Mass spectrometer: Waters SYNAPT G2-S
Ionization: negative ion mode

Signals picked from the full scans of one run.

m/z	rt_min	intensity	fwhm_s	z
441.422	6.12	3.9e2	8	-
688.563	6.12	3.5e2	5	-
438.960	6.14	1.2e3	4	-
439.173	6.14	9.7e2	3	-
439.058	6.14	9.7e2	6	-
438.025	6.14	8.9e2	4	-
438.975	6.14	8.3e2	5	-
439.197	6.14	8.3e2	7	-
437.707	6.14	7.3e2	6	-
438.834	6.14	6.5e2	5	-
909.683	6.14	6.4e2	5	-
439.272	6.14	6.4e2	5	-
445.037	6.14	5.5e2	7	-
910.079	6.14	5.3e2	6	-
438.879	6.16	1.6e3	6	-
439.044	6.16	8.7e2	5	-
909.838	6.16	7.3e2	4	-
445.286	6.16	4.9e2	5	-
688.999	6.16	4.7e2	5	-
239.165	6.18	2.0e3	3	-
437.918	6.18	1.3e3	7	-
909.203	6.18	6.8e2	4	-
437.847	6.18	5.9e2	7	-
802.437	6.19	3.1e3	3	-
381.159	6.21	1.3e3	7	-
201.113	6.23	2.3e3	4	-
375.202	6.23	1.6e3	4	-
257.082	6.23	1.4e3	6	-
393.065	6.26	1.1e3	10	-
401.183	6.27	3.1e3	7	-
239.165	6.27	1.5e3	5	-
489.069	6.27	1.4e3	5	-
411.203	6.27	9.9e2	6	-
269.176	6.27	4.7e2	7	-
429.214	6.29	2.2e3	4	-
333.149	6.29	1.3e3	3	-
458.242	6.29	8.7e2	3	-
346.169	6.29	7.4e2	4	-
201.022	6.29	7.4e2	8	-
343.916	6.29	7.3e2	21	-
284.151	6.29	5.7e2	4	-
119.050	6.29	3.9e2	10	-
113.024	6.31	2.8e3	8	-
241.087	6.31	2.6e3	12	1
955.355	6.31	1.9e3	3	-
371.134	6.31	1.7e3	3	-
321.624	6.31	3.7e2	6	-
385.187	6.32	2.6e3	5	-
421.245	6.32	1.6e3	3	-
665.079	6.32	1.5e3	6	1
825.952	6.32	1.1e3	3	-
135.045	6.32	6.2e2	14	-
660.122	6.32	5.1e2	8	-
272.096	6.32	4.8e2	5	-
741.277	6.32	4.6e2	6	-
321.739	6.32	4.3e2	6	-
473.073	6.34	4.1e3	3	-
271.155	6.34	3.2e3	6	-
200.129	6.34	3.1e3	4	-
263.006	6.34	2.4e3	8	-
440.994	6.34	1.8e3	11	1
995.578	6.34	1.6e3	3	-
214.145	6.34	1.4e3	3	-
375.203	6.34	1.3e3	4	-
196.098	6.34	9.4e2	4	-
403.197	6.34	8.7e2	7	-
413.182	6.34	8.2e2	19	-
121.029	6.34	7.7e2	13	-
419.013	6.34	4.6e2	4	-
359.000	6.34	4.2e2	9	-
265.002	6.34	4.1e2	4	-
349.134	6.34	3.8e2	7	-
351.184	6.34	3.6e2	8	-
253.049	6.34	3.1e2	12	-
375.088	6.36	3.9e3	5	-
551.122	6.36	3.4e3	4	1
343.026	6.36	2.0e3	9	1
334.167	6.36	1.3e3	4	-
292.123	6.36	1.1e3	3	-
297.171	6.36	6.4e2	6	-
675.174	6.36	6.3e2	4	-
602.195	6.36	3.0e2	14	-
296.187	6.38	4.1e3	3	-
175.025	6.38	3.1e3	7	-
155.108	6.38	1.1e3	4	-
399.203	6.38	9.4e2	7	-
451.091	6.38	7.0e2	9	-
193.036	6.38	6.3e2	5	-
240.123	6.38	6.0e2	5	-
399.127	6.38	4.4e2	6	-
297.114	6.38	4.0e2	8	-
425.186	6.38	2.6e2	9	-
413.219	6.39	3.7e3	5	-
267.124	6.39	9.7e2	8	-
495.225	6.39	8.3e2	8	1
153.128	6.39	8.2e2	5	-
348.149	6.39	8.0e2	11	-
200.498	6.39	3.3e2	6	-
465.219	6.39	3.2e2	8	-
555.115	6.39	2.6e2	28	-
319.050	6.41	1.3e3	9	-
457.207	6.41	1.1e3	6	-
362.161	6.41	7.5e2	9	-
346.134	6.41	6.3e2	5	-
389.183	6.41	6.1e2	10	-
245.012	6.41	4.4e2	10	-
431.230	6.44	3.4e3	6	-
358.134	6.44	3.2e3	5	-
304.122	6.44	2.3e3	6	-
364.180	6.44	1.7e3	8	-
149.061	6.44	1.0e3	12	-
429.177	6.44	9.0e2	19	1
270.171	6.44	7.2e2	5	-
276.129	6.44	6.4e2	5	-
362.166	6.44	5.0e2	9	-
378.159	6.44	4.7e2	14	-
274.111	6.44	4.2e2	5	-
310.167	6.44	3.7e2	9	-
281.176	6.44	3.1e2	22	-
418.225	6.44	2.7e2	10	-
283.061	6.46	2.2e3	3	-
515.159	6.46	1.6e3	6	-
267.031	6.46	1.3e3	3	-
225.113	6.46	1.0e3	6	-
181.123	6.46	9.0e2	6	-
243.160	6.46	7.5e2	7	-
239.129	6.46	4.6e2	7	-
473.074	6.47	1.4e3	3	-
691.188	6.47	1.0e3	4	-
388.181	6.47	6.5e2	8	-
217.017	6.47	6.2e2	10	-
433.245	6.47	4.8e2	5	-
431.194	6.47	3.6e2	17	-
413.219	6.49	3.6e3	4	1
389.218	6.49	1.7e3	8	-
346.169	6.49	1.2e3	8	-
428.201	6.49	7.1e2	8	-
213.150	6.49	5.4e2	7	-
381.191	6.49	4.2e2	8	-
468.955	6.49	4.0e2	5	-
407.173	6.49	2.8e2	13	-
222.114	6.51	2.6e3	3	-
226.019	6.51	9.4e2	6	-
411.203	6.51	8.4e2	11	-
307.032	6.51	7.1e2	9	-
391.197	6.51	5.1e2	13	-
419.229	6.52	3.4e3	5	-
253.145	6.52	3.4e3	4	-
487.090	6.52	3.1e3	3	-
899.379	6.52	2.1e3	3	-
371.208	6.52	7.9e2	8	-
386.165	6.52	5.2e2	4	-
236.093	6.52	4.9e2	10	-
375.165	6.52	3.5e2	7	-
307.165	6.52	3.4e2	9	-
498.082	6.52	3.3e2	16	-
379.013	6.52	3.0e2	18	-
467.193	6.54	3.7e3	5	-
116.035	6.54	2.7e3	4	-
429.214	6.54	1.7e3	8	1
201.113	6.54	1.3e3	4	-
248.129	6.54	1.2e3	5	-
437.182	6.54	9.9e2	9	-
295.155	6.54	9.6e2	8	-
475.089	6.54	9.1e2	7	-
313.166	6.54	6.4e2	13	-
243.033	6.54	5.4e2	9	-
397.187	6.54	3.0e2	14	-
393.029	6.56	9.9e2	10	-
313.071	6.56	9.6e2	10	-
373.225	6.56	9.1e2	3	-
164.072	6.56	7.3e2	20	-
299.058	6.56	4.7e2	11	-
341.124	6.56	4.6e2	6	-
955.460	6.56	4.4e2	5	-
367.177	6.56	4.1e2	11	-
291.125	6.56	3.6e2	6	-
350.200	6.56	3.4e2	7	-
301.039	6.56	2.9e2	6	-
314.057	6.56	2.6e2	8	-
215.129	6.58	3.8e3	4	-
337.039	6.58	3.0e3	11	1
403.234	6.58	2.0e3	6	-
291.001	6.58	1.0e3	9	-
367.050	6.58	7.4e2	20	-
421.190	6.58	6.0e2	8	-
499.179	6.58	5.1e2	11	-
554.110	6.58	4.9e2	18	-
247.010	6.58	4.6e2	6	-
280.974	6.58	3.9e2	41	-
527.047	6.58	2.8e2	19	-
239.166	6.59	1.0e3	5	-
279.159	6.59	5.5e2	6	-
357.153	6.59	3.2e2	12	-
249.112	6.62	2.2e3	5	-
455.191	6.62	1.2e3	7	-
268.157	6.62	1.1e3	10	-
162.023	6.62	7.8e2	7	-
199.134	6.62	6.8e2	11	-
343.141	6.62	6.3e2	9	-
